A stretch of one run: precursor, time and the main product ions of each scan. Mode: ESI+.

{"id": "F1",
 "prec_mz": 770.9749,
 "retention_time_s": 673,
 "peakList": [[226.9501, 100], [430.9112, 55], [362.9235, 48], [498.9000, 41], [706.6375, 32], [566.8878, 29], [702.8694, 26], [158.9623, 25], [363.9340, 19], [227.9534, 17], [431.9147, 14], [499.9236, 13], [634.8722, 12], [681.7651, 11], [707.6290, 10], [184.0741, 10], [273.1859, 10], [383.1964, 10]]}

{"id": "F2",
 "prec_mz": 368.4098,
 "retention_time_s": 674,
 "peakList": [[282.3145, 100], [326.3402, 38], [308.3204, 32], [283.3136, 24], [327.3413, 23], [87.8903, 14], [311.2877, 12], [184.8840, 12], [282.7415, 12], [207.0961, 11], [241.1449, 10], [284.3132, 10], [195.9598, 10], [335.1675, 10], [324.3401, 10], [309.3367, 9], [252.8739, 8]]}

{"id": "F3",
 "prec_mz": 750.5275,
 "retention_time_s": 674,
 "peakList": [[709.3746, 100], [711.3809, 66], [710.3733, 52], [712.3807, 30], [226.9474, 24], [158.9626, 21], [253.0672, 20], [430.9050, 19], [694.3405, 19], [181.0433, 17], [693.3425, 16], [447.9102, 14], [679.4657, 13], [737.5741, 12], [333.0793, 12], [507.3732, 12], [301.0842, 12], [711.2181, 12]]}

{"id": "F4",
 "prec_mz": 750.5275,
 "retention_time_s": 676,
 "peakList": [[709.5464, 100], [711.5469, 59], [710.5501, 57], [227.0058, 29], [712.5536, 22], [693.4996, 12], [495.4456, 11], [363.0130, 9], [383.2943, 8], [685.5947, 8], [712.9691, 8], [207.1049, 7], [693.5972, 7], [401.2743, 7], [709.6366, 7], [748.0203, 7], [326.9420, 6], [499.0128, 6]]}

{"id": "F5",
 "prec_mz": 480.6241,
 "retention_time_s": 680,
 "peakList": [[448.2487, 100], [258.2816, 78], [146.1174, 75], [440.2784, 75], [242.9303, 70], [381.8777, 70], [464.5195, 64], [256.2980, 62], [401.9704, 59], [478.4883, 59], [203.1784, 57], [343.1383, 57], [299.8378, 56], [399.8982, 56]]}

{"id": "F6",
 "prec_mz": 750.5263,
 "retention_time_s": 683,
 "peakList": [[709.3827, 100], [711.3828, 46], [710.3844, 44], [712.3837, 20], [693.3523, 5], [226.9516, 5], [713.3862, 4], [694.3575, 2]]}

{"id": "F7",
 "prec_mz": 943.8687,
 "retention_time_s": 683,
 "peakList": [[226.9510, 100], [374.1644, 98], [940.6974, 81], [158.9577, 64], [941.6817, 62], [631.2330, 60], [592.2953, 55], [831.5903, 50], [941.6147, 47], [232.8984, 44], [714.7516, 44], [217.1171, 42], [591.2544, 42], [328.1483, 41], [619.2772, 39], [770.8608, 39], [832.6037, 39], [703.8687, 39]]}

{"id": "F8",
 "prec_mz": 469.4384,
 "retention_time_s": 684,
 "peakList": [[466.5333, 100], [467.5392, 48], [467.3006, 8], [122.0451, 8], [404.9680, 8], [429.7882, 7], [466.8290, 7], [439.3137, 7], [366.3263, 6], [397.4219, 6], [467.4832, 6], [352.8013, 6], [377.2128, 6], [252.8945, 5], [431.3286, 5], [189.0113, 5], [254.2731, 5], [370.2603, 5]]}

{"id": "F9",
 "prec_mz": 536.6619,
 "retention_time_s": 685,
 "peakList": [[469.3625, 100], [284.2917, 74], [318.7953, 52], [256.2586, 46], [493.5656, 34], [285.2991, 32], [362.9136, 30], [354.8266, 29], [257.2650, 25], [533.8331, 25], [207.9519, 25], [289.7911, 24], [284.3386, 24], [435.7003, 24], [533.4857, 24], [506.6058, 23], [518.5870, 23], [534.8288, 23]]}

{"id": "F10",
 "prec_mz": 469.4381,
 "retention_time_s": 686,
 "peakList": [[466.5318, 100], [467.5366, 49], [466.8228, 8], [467.2913, 7], [464.2909, 5], [336.9315, 5], [315.7118, 5], [466.3189, 5], [184.1235, 5], [200.9444, 5], [388.7956, 5], [344.8834, 4], [261.1000, 4], [408.8095, 4], [450.5046, 4], [460.4009, 4], [425.2569, 4], [458.8180, 4]]}

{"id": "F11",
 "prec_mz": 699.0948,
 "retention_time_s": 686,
 "peakList": [[226.9483, 100], [566.8919, 54], [362.9255, 39], [430.9108, 37], [158.9631, 32], [498.9000, 24], [695.5800, 13], [697.4890, 13], [311.2867, 12], [564.3361, 12], [145.8765, 12], [147.1147, 11], [199.0627, 10], [655.7878, 10], [614.3505, 10], [172.1035, 10], [282.2881, 10], [294.9502, 10]]}

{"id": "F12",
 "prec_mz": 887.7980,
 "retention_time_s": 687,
 "peakList": [[775.5296, 100], [362.9212, 64], [776.5367, 59], [663.4002, 53], [838.8661, 46], [226.9482, 44], [431.9275, 39], [770.8431, 38], [536.2512, 35], [582.8727, 33], [335.2260, 32], [158.9599, 31], [317.8690, 30], [430.9450, 29], [718.6400, 29], [796.9819, 29], [823.5565, 29], [842.7779, 29]]}

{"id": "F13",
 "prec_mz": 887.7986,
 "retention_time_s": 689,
 "peakList": [[775.5408, 100], [226.9496, 75], [663.4031, 72], [777.5453, 57], [776.5290, 45], [566.8784, 41], [362.9214, 36], [702.8535, 34], [634.8555, 33], [885.7862, 32], [430.9086, 30], [430.9814, 30], [336.9464, 29], [184.8860, 28], [583.8973, 28], [591.4818, 28], [710.2358, 28], [533.2666, 27]]}

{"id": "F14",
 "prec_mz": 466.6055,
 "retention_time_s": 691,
 "peakList": [[226.9499, 100], [311.9178, 59], [329.2525, 55], [270.3179, 52], [464.5190, 47], [330.9810, 46], [123.1179, 45], [214.2550, 44], [446.9753, 44], [352.7967, 43], [227.9613, 42], [242.2794, 42], [261.0868, 42], [385.1697, 41], [246.9756, 40], [395.0598, 40], [232.1239, 39], [386.9646, 39]]}

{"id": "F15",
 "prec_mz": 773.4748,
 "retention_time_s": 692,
 "peakList": [[226.9486, 100], [430.9146, 37], [473.0732, 34], [417.0088, 29], [158.9610, 26], [498.8992, 26], [362.9237, 22], [566.8817, 20], [345.1609, 17], [474.0784, 15], [634.8756, 13], [706.6399, 13], [235.1294, 13], [360.9471, 12], [147.1194, 10], [167.1474, 10], [522.5891, 10], [227.9555, 9]]}

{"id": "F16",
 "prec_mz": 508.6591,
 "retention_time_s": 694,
 "peakList": [[506.5640, 100], [506.5276, 65], [443.4191, 42], [175.9498, 40], [258.2713, 40], [226.9471, 40], [447.8010, 40], [447.9028, 39], [461.7771, 37], [444.2074, 36], [255.7571, 34], [500.3533, 34], [175.0270, 33], [266.0273, 32], [193.1820, 31], [312.3261, 30], [353.8035, 30], [506.3455, 30]]}

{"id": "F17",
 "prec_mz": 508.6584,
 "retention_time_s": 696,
 "peakList": [[226.9493, 100], [256.2612, 69], [506.5611, 39], [502.9067, 29], [271.2756, 27], [441.3548, 26], [506.5307, 26], [114.8586, 26], [164.1071, 26], [210.9498, 26], [256.2980, 26], [326.3446, 22], [187.0296, 22], [334.3205, 22], [282.3178, 21], [441.2963, 21], [158.9623, 20], [227.1207, 20]]}

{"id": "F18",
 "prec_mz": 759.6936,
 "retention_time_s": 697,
 "peakList": [[647.4482, 100], [648.4449, 64], [535.3244, 18], [423.1976, 16], [649.4484, 15], [756.5251, 15], [226.9454, 14], [517.3074, 12], [757.5637, 12], [536.3191, 11], [570.3361, 11], [275.0382, 10], [253.0708, 9], [523.6028, 9], [488.8753, 9], [527.3371, 8], [550.8425, 8], [209.0748, 8]]}

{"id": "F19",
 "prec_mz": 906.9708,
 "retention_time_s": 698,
 "peakList": [[226.9493, 100], [634.8646, 31], [702.8626, 24], [430.9072, 21], [362.9200, 19], [158.9629, 16], [770.8448, 16], [498.9135, 12], [336.8539, 11], [744.0250, 11], [351.2615, 10], [144.0168, 9], [265.9617, 9], [307.0717, 9], [345.2115, 9], [244.1870, 9], [538.2502, 9], [903.6486, 9]]}

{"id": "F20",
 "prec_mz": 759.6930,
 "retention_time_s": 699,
 "peakList": [[647.4459, 100], [535.3241, 75], [648.4540, 46], [536.3286, 36], [226.9485, 30], [423.1976, 24], [756.5247, 24], [522.5950, 20], [556.8682, 20], [424.2056, 17], [624.8397, 17], [674.0168, 17], [447.9194, 17], [517.3214, 17], [198.9619, 16], [649.4614, 16], [690.4381, 15], [362.6521, 15]]}

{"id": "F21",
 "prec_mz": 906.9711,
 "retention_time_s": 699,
 "peakList": [[226.9500, 100], [158.9610, 48], [362.9279, 31], [566.8948, 21], [430.9117, 20], [770.8582, 17], [634.8755, 16], [498.9057, 12], [702.8549, 11], [489.8012, 11], [769.7780, 10], [355.0665, 9], [754.0829, 9], [770.7667, 9], [903.5715, 9], [904.6104, 8], [262.7301, 8], [219.0627, 8]]}

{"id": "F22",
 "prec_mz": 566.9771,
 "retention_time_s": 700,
 "peakList": [[226.9513, 100], [362.9272, 99], [430.9128, 86], [158.9615, 28], [294.9388, 27], [363.9289, 16], [428.9359, 9], [431.9298, 9], [284.2916, 9], [565.3694, 7], [564.6017, 7], [227.1789, 6], [229.0094, 6], [163.0058, 6], [565.4358, 6], [282.2896, 6], [498.9024, 6], [466.5511, 6]]}

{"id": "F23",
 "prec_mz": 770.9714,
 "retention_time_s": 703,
 "peakList": [[226.9483, 100], [498.8974, 67], [430.9081, 65], [566.8836, 61], [362.9236, 41], [158.9616, 21], [634.8741, 19], [473.0652, 18], [768.5715, 12], [635.8893, 12], [499.9062, 11], [228.9508, 10], [702.8615, 10], [147.1187, 9], [156.2010, 9], [636.8867, 9], [703.4919, 9], [682.6480, 8]]}

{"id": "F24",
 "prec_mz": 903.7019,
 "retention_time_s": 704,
 "peakList": [[226.9481, 100], [770.8432, 28], [566.8834, 27], [430.9112, 24], [634.8767, 22], [158.9680, 20], [362.9259, 19], [498.8971, 15], [901.5457, 14], [702.8580, 14], [227.9500, 14], [294.9413, 14], [566.2471, 13], [832.7215, 12], [703.8528, 11], [838.8256, 11], [662.3186, 11], [553.8484, 10]]}

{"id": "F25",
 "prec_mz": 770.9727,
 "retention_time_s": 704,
 "peakList": [[226.9485, 100], [362.9256, 88], [498.8985, 78], [430.9119, 64], [566.8840, 62], [634.8717, 56], [158.9607, 41], [567.8914, 30], [473.0673, 29], [702.8672, 17], [418.0089, 15], [227.9500, 14], [294.9380, 13], [706.6100, 13], [160.9626, 12], [635.8752, 12], [433.9832, 11], [124.0532, 11]]}

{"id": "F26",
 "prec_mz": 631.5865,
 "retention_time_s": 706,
 "peakList": [[226.9503, 100], [362.9238, 66], [430.9153, 51], [158.9628, 35], [498.8971, 26], [566.9088, 14], [284.9358, 10], [437.1839, 10], [294.9769, 9], [264.1704, 9], [109.0742, 8], [363.9283, 8], [587.4172, 8], [628.8740, 8], [628.5413, 8], [629.5579, 8], [629.9625, 8], [156.9912, 8]]}

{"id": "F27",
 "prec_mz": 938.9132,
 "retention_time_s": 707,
 "peakList": [[226.9497, 100], [362.9247, 47], [566.8972, 36], [430.9113, 28], [634.8682, 26], [831.5928, 23], [158.9600, 23], [498.9044, 23], [702.8745, 22], [374.1581, 21], [499.9057, 20], [296.9868, 19], [770.8524, 19], [802.8192, 19], [245.1120, 18], [880.6782, 18], [935.5847, 17], [670.8418, 16]]}

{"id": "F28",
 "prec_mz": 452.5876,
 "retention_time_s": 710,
 "peakList": [[199.9922, 100], [417.2080, 92], [258.2763, 90], [270.2823, 90], [218.9259, 88], [284.3099, 88], [256.3035, 86], [254.2842, 80], [386.1688, 80], [226.9526, 75], [393.2289, 75], [409.3025, 75], [366.3698, 73]]}

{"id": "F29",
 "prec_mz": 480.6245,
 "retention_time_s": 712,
 "peakList": [[242.8761, 100], [264.3282, 68], [199.1098, 64], [155.0393, 63], [216.9225, 63], [257.2575, 63], [184.8879, 57], [464.4695, 56], [214.1148, 55], [430.3888, 53], [240.2684, 52], [438.4819, 51], [478.5445, 51], [136.1174, 49], [242.2789, 48], [226.2542, 47], [380.9426, 47], [441.2906, 47]]}

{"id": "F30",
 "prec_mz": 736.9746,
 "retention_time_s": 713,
 "peakList": [[226.9478, 100], [430.9127, 36], [735.4720, 26], [362.9253, 20], [566.8798, 16], [158.9671, 15], [363.2457, 13], [604.4634, 13], [233.0461, 13], [228.9565, 12], [460.2585, 12], [558.8742, 11], [174.1770, 11], [230.9303, 10], [211.0765, 10], [498.9024, 10], [675.3837, 10], [406.0764, 10]]}

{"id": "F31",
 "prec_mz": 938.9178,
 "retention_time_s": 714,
 "peakList": [[226.9459, 100], [362.9240, 89], [430.9078, 46], [566.8890, 41], [498.9003, 26], [634.8826, 20], [935.6160, 20], [357.2177, 18], [792.9687, 17], [582.8716, 15], [739.6568, 15], [889.5256, 15], [889.2526, 14], [460.8744, 14], [821.7744, 14], [294.9366, 13], [431.9176, 13], [695.4501, 13]]}

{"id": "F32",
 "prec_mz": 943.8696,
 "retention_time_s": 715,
 "peakList": [[831.5861, 100], [226.9501, 95], [940.6920, 64], [430.9095, 63], [941.6837, 48], [559.2680, 47], [702.8704, 46], [362.9232, 43], [832.5923, 41], [634.8669, 40], [770.8328, 38], [374.1522, 33], [270.9616, 31], [620.2932, 28], [430.2668, 28], [692.6780, 28], [833.6168, 28], [676.7165, 27]]}

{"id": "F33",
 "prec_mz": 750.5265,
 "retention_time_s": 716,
 "peakList": [[709.3851, 100], [711.3787, 61], [710.3856, 51], [712.3879, 28], [226.9514, 13], [693.3519, 8], [713.3799, 7], [430.9186, 4], [708.0914, 4], [494.5858, 4], [498.9123, 3], [653.2767, 3], [746.6135, 3], [709.8932, 3], [362.9313, 3], [695.3398, 3], [151.1913, 3], [242.9368, 3]]}

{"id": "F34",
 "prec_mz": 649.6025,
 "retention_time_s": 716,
 "peakList": [[647.4441, 100], [407.2752, 56], [226.9489, 35], [647.4846, 34], [107.9634, 30], [477.3559, 30], [243.9390, 27], [254.1152, 26], [246.1768, 24], [254.0612, 24], [258.2851, 21], [282.3159, 20], [354.9138, 20], [378.8956, 20], [227.9617, 20], [198.0567, 19], [378.8700, 19], [211.0752, 19]]}

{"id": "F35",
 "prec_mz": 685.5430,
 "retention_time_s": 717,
 "peakList": [[226.9496, 100], [362.9227, 42], [430.9189, 40], [380.1073, 32], [447.9086, 31], [683.6457, 31], [275.1790, 29], [576.4359, 28], [431.9257, 28], [661.0002, 27], [70.0197, 27], [175.0727, 27], [352.8364, 27], [123.0415, 26], [354.1048, 26], [117.0876, 26], [683.4471, 26], [146.1178, 25]]}

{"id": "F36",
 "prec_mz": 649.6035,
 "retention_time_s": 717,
 "peakList": [[407.2762, 100], [647.4388, 76], [559.4034, 60], [226.9518, 56], [449.3180, 54], [408.2774, 52], [505.3804, 44], [506.3908, 41], [211.0549, 38], [147.1396, 37], [463.3323, 36], [647.5433, 32], [247.1398, 31], [447.9108, 31], [138.0258, 30], [426.2489, 29], [212.0597, 28], [321.2363, 27]]}

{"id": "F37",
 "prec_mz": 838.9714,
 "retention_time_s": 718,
 "peakList": [[226.9516, 100], [702.8621, 39], [566.8912, 38], [158.9628, 37], [430.9164, 29], [362.9245, 18], [634.8801, 13], [227.9548, 12], [294.9354, 11], [707.6585, 11], [770.8615, 11], [567.8969, 11], [633.0569, 11], [706.6289, 10], [686.1333, 9], [490.8830, 9], [161.1084, 8], [656.3674, 8]]}

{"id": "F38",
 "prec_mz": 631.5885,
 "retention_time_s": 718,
 "peakList": [[226.9497, 100], [362.9294, 71], [430.9127, 69], [629.4780, 53], [158.9644, 37], [294.9354, 20], [628.6281, 15], [373.2665, 12], [498.9039, 12], [566.8923, 12], [227.9614, 10], [348.3014, 10], [629.3967, 9], [425.1484, 8], [549.7776, 8], [432.9231, 8], [629.6165, 8], [374.2400, 7]]}

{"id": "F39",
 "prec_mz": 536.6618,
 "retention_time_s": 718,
 "peakList": [[318.7933, 100], [256.2631, 94], [226.9587, 67], [129.9849, 53], [533.8235, 53], [533.3177, 52], [494.5453, 51], [158.9683, 50], [534.5771, 50], [200.9583, 49], [281.8550, 48], [458.0619, 45], [336.8127, 44], [266.2852, 43], [285.3067, 43], [404.9056, 43], [298.9157, 42], [352.8139, 42]]}

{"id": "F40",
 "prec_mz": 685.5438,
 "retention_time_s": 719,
 "peakList": [[226.9465, 100]]}

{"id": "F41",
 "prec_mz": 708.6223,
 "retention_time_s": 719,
 "peakList": [[495.2657, 100], [663.4514, 57], [551.3292, 44], [496.2685, 41], [439.2042, 36], [664.4584, 31], [607.3946, 26], [552.3347, 16], [226.9468, 13], [705.4617, 11], [665.4719, 9], [608.3990, 8], [440.2057, 8], [497.2789, 6], [575.2640, 6], [242.9279, 6], [527.5453, 6], [671.4315, 6]]}

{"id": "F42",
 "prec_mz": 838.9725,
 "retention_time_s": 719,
 "peakList": [[226.9514, 100], [566.8947, 50], [430.9144, 31], [158.9639, 28], [702.8578, 21], [362.9279, 17], [294.9380, 16], [770.8635, 14], [228.9539, 13], [227.9531, 11], [498.8972, 10], [567.8941, 10], [176.1218, 10], [703.8532, 9], [568.9613, 9], [431.9322, 8], [173.0844, 8], [326.8745, 8]]}

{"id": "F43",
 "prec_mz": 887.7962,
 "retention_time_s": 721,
 "peakList": [[227.0180, 100], [775.7524, 41], [776.7977, 23], [159.0091, 22], [776.7611, 21], [584.0607, 17], [363.0415, 16], [685.6532, 16], [197.0830, 15], [226.2113, 15], [431.0373, 15], [227.2288, 15], [245.1828, 15], [885.9708, 15], [432.0515, 14], [595.7769, 14], [886.0636, 14], [518.9827, 13]]}

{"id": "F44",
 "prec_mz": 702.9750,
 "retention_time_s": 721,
 "peakList": [[227.0158, 100], [431.0437, 96], [159.0089, 54], [363.0347, 52], [551.4944, 51], [495.4119, 38], [663.6580, 38], [499.0457, 22], [439.3359, 21], [567.0546, 17], [432.0427, 15], [228.0160, 13], [607.5613, 12], [631.6755, 11], [292.1088, 10], [433.0673, 10], [299.0660, 9], [571.7983, 9]]}

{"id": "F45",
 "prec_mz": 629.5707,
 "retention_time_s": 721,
 "peakList": [[159.0079, 100], [227.0162, 72], [363.0409, 61], [318.3020, 55], [431.0392, 53], [317.2976, 47], [626.8203, 45], [354.9966, 38], [460.0995, 32], [373.3332, 32], [431.0692, 32], [423.0071, 29], [235.2005, 29], [327.9807, 29], [587.1407, 27], [273.2265, 26], [205.1675, 25], [326.9649, 25]]}

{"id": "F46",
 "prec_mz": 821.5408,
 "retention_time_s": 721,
 "peakList": [[685.6407, 100], [686.6442, 60], [363.0292, 28], [159.0166, 18], [161.1527, 17], [163.1718, 16], [431.0411, 14], [585.2419, 14], [227.0212, 14], [819.8940, 12], [497.1561, 10], [157.1391, 10], [164.1910, 10], [693.0220, 10], [759.8011, 10], [423.4862, 10], [537.7089, 10], [380.0334, 9]]}

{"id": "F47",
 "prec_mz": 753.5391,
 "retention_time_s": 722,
 "peakList": [[685.8470, 100], [686.8546, 48], [709.8122, 46], [710.8174, 41], [711.8101, 41], [712.8180, 21], [687.8591, 8], [227.0884, 8], [94.1182, 8], [431.1728, 6], [750.8484, 6], [694.7719, 6], [567.2347, 6], [751.9517, 5], [282.0774, 5], [135.1311, 5], [302.1046, 5], [647.8361, 5]]}

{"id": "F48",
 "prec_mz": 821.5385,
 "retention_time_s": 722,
 "peakList": [[685.8516, 100], [686.8558, 52], [161.2005, 21], [819.1468, 16], [229.0927, 15], [687.8571, 14], [227.0869, 14], [753.8892, 11], [760.0367, 11], [754.3956, 10], [766.2363, 9], [687.3323, 9], [499.1867, 8], [649.8911, 8], [549.6915, 8], [687.5411, 8], [785.5115, 8], [267.3098, 8]]}

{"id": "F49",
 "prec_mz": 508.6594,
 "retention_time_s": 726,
 "peakList": [[159.0109, 100], [393.8365, 96], [442.4230, 78], [490.6552, 64], [274.8752, 59], [443.1393, 59], [331.2888, 58], [506.4191, 55], [307.2393, 54], [401.0946, 54], [219.0438, 53], [421.3360, 51], [506.7144, 51], [448.0554, 49], [459.9135, 49], [438.4003, 47], [490.5979, 47], [371.2664, 42]]}

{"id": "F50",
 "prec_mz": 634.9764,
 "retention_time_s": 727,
 "peakList": [[227.0204, 100], [363.0369, 98], [431.0421, 65], [159.0109, 42], [499.0472, 26], [269.0490, 15], [364.0460, 12], [228.0164, 11], [631.6255, 10], [295.0303, 9], [482.6797, 9], [631.5355, 8], [632.2748, 8], [331.2928, 8], [362.7324, 8], [407.0691, 8], [598.6793, 8], [599.5465, 8]]}

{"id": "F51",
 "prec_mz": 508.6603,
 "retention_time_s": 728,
 "peakList": [[506.6740, 100], [469.4958, 84], [135.0955, 72], [465.0038, 69], [216.0466, 67], [377.2776, 67], [441.4612, 66], [326.9918, 60], [363.0395, 60], [435.0191, 60], [102.1227, 58], [502.6685, 58], [300.9876, 57], [429.2674, 55], [425.3338, 52], [469.9315, 52], [505.6563, 52]]}

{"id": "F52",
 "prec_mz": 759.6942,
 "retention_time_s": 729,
 "peakList": [[647.6065, 100], [535.4562, 42], [648.6103, 18], [685.6253, 14], [728.7043, 14], [757.7089, 13], [159.0059, 12], [757.2311, 10], [517.4302, 10], [558.8444, 9], [625.0436, 9], [663.6257, 9], [227.0073, 9], [423.3001, 9], [357.2283, 8], [489.0087, 8], [422.9607, 8], [649.5945, 8]]}

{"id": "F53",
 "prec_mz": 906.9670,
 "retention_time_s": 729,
 "peakList": [[227.0067, 100], [635.0270, 31], [363.0158, 24], [771.0613, 22], [703.0338, 21], [567.0304, 19], [159.0018, 19], [636.0210, 14], [903.7619, 12], [568.0292, 11], [772.0385, 10], [265.2501, 9], [431.0192, 9], [637.0411, 9], [615.6144, 9], [555.2411, 8], [371.3871, 8], [764.9951, 8]]}

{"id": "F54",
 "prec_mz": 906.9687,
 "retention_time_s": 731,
 "peakList": [[227.0050, 100], [703.0308, 27], [363.0125, 26], [635.0234, 22], [431.0192, 20], [771.0391, 18], [567.0182, 15], [903.7813, 12], [158.9992, 12], [839.0345, 9], [808.4683, 9], [499.0268, 8], [636.0389, 8], [707.9763, 8], [149.9114, 8], [221.8205, 8], [551.3669, 8], [494.6920, 8]]}

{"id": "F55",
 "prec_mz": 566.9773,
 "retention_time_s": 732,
 "peakList": [[362.9254, 100], [226.9514, 91], [158.9613, 44], [430.9134, 38], [294.9411, 29], [363.9312, 13], [498.9052, 9], [241.2760, 8], [284.2935, 8], [533.3333, 7], [564.6011, 6], [298.3500, 6], [150.9241, 6], [333.7097, 6], [198.2548, 5], [220.0887, 5], [563.6097, 5], [225.8660, 5]]}

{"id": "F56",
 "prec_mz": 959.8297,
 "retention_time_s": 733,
 "peakList": [[226.9489, 100], [362.9240, 32], [847.5556, 30], [692.8434, 29], [685.4312, 27], [847.6055, 26], [430.9210, 24], [851.5760, 21], [319.0782, 20], [612.7218, 20], [216.9273, 19], [904.6106, 19], [801.0082, 19], [677.4183, 18], [888.6707, 18], [687.2856, 17], [200.9579, 16], [275.2152, 16]]}

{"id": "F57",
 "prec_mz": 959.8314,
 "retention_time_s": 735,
 "peakList": [[226.9510, 100], [298.9155, 36], [364.9499, 35], [847.5606, 33], [430.9197, 33], [158.9576, 31], [501.3130, 27], [471.9664, 26], [744.9100, 25], [820.8039, 25], [599.2780, 24], [761.8550, 24], [289.0640, 23], [899.6573, 23], [354.1158, 22], [849.5872, 22], [336.9270, 22], [789.5471, 22]]}

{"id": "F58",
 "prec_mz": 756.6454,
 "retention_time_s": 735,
 "peakList": [[226.9473, 100], [685.4385, 86], [686.4443, 78], [712.3779, 55], [686.3413, 43], [430.9124, 42], [713.3726, 39], [648.4547, 39], [687.0349, 39], [670.4534, 35], [523.7911, 31], [427.3957, 30], [738.6331, 30], [542.9202, 29], [672.9499, 29], [225.0572, 29], [356.9490, 28], [420.9644, 28]]}

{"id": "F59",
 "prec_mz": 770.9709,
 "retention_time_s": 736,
 "peakList": [[227.0056, 100], [431.0132, 88], [499.0213, 56], [567.0276, 50], [363.0131, 42], [159.0020, 38], [635.0304, 23], [703.0307, 14], [636.0444, 12], [432.0188, 12], [364.0179, 10], [633.6590, 9], [144.8368, 8], [320.9452, 8], [588.1584, 7], [236.1922, 7], [107.8941, 7], [568.0322, 7]]}

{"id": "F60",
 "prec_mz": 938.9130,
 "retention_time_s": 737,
 "peakList": [[227.0059, 100], [158.9998, 43], [635.0286, 37], [431.0190, 33], [277.2061, 31], [277.2410, 31], [832.7974, 29], [703.0254, 24], [831.7962, 23], [363.0183, 23], [771.0331, 23], [499.0229, 22], [294.9974, 21], [719.6524, 20], [290.2408, 19], [337.2033, 17], [466.6540, 17], [661.0344, 17]]}

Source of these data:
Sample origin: Cyanobacteria
MS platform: maXis
Preparation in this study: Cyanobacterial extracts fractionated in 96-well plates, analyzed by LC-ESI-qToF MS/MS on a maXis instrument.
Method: LC-ESI-qToF MS/MS, maXis
Project: Cyanobacteria
MassIVE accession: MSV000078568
